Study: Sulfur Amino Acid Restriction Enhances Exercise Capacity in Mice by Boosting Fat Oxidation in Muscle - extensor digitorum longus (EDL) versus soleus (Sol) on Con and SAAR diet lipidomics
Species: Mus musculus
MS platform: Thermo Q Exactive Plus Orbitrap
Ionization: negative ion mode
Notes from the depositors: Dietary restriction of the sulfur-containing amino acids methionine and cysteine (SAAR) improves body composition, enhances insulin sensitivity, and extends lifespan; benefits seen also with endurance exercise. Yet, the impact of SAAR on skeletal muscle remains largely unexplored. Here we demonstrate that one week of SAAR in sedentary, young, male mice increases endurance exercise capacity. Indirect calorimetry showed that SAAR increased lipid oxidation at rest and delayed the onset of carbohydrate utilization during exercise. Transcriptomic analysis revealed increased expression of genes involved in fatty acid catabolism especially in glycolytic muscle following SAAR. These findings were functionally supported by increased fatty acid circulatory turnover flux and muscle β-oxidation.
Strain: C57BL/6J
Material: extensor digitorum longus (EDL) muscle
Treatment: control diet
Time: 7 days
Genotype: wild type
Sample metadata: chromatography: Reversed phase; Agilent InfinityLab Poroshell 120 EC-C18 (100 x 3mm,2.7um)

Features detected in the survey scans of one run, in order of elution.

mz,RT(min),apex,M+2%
405.177,5.57,7.5e5,-
235.974,5.57,5.5e5,-
409.164,5.57,4.2e5,-
221.025,5.57,3.3e5,-
258.819,5.57,2.9e5,-
467.250,5.57,2.3e5,-
381.133,5.57,2.2e5,-
455.170,5.57,2.2e5,-
299.866,5.57,2.1e5,-
371.172,5.57,1.2e5,-
541.286,5.57,1.1e5,-
671.350,5.57,1.1e5,-
240.970,5.57,1.0e5,-
595.298,5.59,7.0e5,-
469.185,5.59,3.3e5,-
391.199,5.59,1.8e5,-
436.228,5.59,1.8e5,-
411.160,5.59,1.6e5,-
314.946,5.59,1.2e5,-
297.869,5.62,2.0e5,-
613.308,5.62,1.7e5,-
427.175,5.62,1.7e5,-
431.229,5.64,6.8e5,-
341.109,5.64,5.1e5,-
403.198,5.64,4.9e5,-
451.221,5.64,3.4e5,-
419.194,5.64,3.0e5,-
491.214,5.64,1.9e5,-
435.187,5.64,1.8e5,-
485.199,5.64,1.5e5,-
482.188,5.64,1.5e5,-
545.202,5.64,1.0e5,-
505.266,5.66,8.3e5,-
669.335,5.66,3.9e5,-
465.235,5.66,2.7e5,-
451.256,5.66,2.5e5,-
501.212,5.66,2.4e5,-
547.236,5.66,2.3e5,-
389.197,5.66,1.4e5,-
365.152,5.66,1.3e5,-
329.176,5.69,3.8e5,-
505.230,5.69,2.9e5,-
545.237,5.71,4.5e5,-
467.206,5.71,3.1e5,-
525.291,5.71,1.4e5,-
584.301,5.71,1.4e5,-
498.184,5.71,1.0e5,-
467.171,5.71,9.9e4,-
435.224,5.73,8.2e5,-
471.201,5.73,6.9e5,-
510.264,5.73,2.7e5,-
506.270,5.73,2.4e5,-
377.219,5.76,3.1e5,-
535.241,5.78,2.7e5,-
498.220,5.78,2.2e5,-
405.214,5.78,1.2e5,-
638.311,5.80,1.1e5,-
421.173,5.83,5.9e5,-
361.224,5.83,1.5e5,-
389.219,5.83,1.5e5,-
375.203,5.83,1.3e5,-
445.209,5.85,3.2e5,-
397.128,5.85,2.3e5,-
387.167,5.85,1.6e5,-
619.275,5.85,1.4e5,-
494.270,5.85,1.4e5,-
495.201,5.85,1.2e5,-
377.183,5.85,1.1e5,-
725.361,5.87,3.2e5,-
475.220,5.87,1.8e5,-
245.140,5.87,1.1e5,-
647.291,5.87,9.9e4,-
303.182,5.90,2.3e5,-
688.304,5.90,1.1e5,-
422.176,5.92,1.2e5,-
417.214,5.94,4.4e5,-
529.225,5.94,3.1e5,-
431.193,5.94,1.6e5,-
497.217,5.94,1.2e5,-
349.130,5.94,1.1e5,-
761.337,5.94,1.1e5,-
520.285,5.94,1.0e5,-
565.322,5.97,1.2e5,-
553.244,5.97,1.0e5,-
509.297,5.99,1.2e5,-
389.182,6.01,2.5e5,-
447.260,6.01,1.3e5,-
423.179,6.01,1.0e5,-
541.225,6.01,9.9e4,-
403.018,6.04,4.5e5,-
405.015,6.04,3.9e5,-
287.129,6.04,2.1e5,-
495.244,6.04,1.6e5,-
249.113,6.04,1.6e5,-
349.166,6.04,1.1e5,-
418.218,6.04,1.0e5,-
407.012,6.06,1.2e5,-
255.088,6.06,1.2e5,-
333.171,6.06,1.0e5,-
397.187,6.08,1.1e5,-
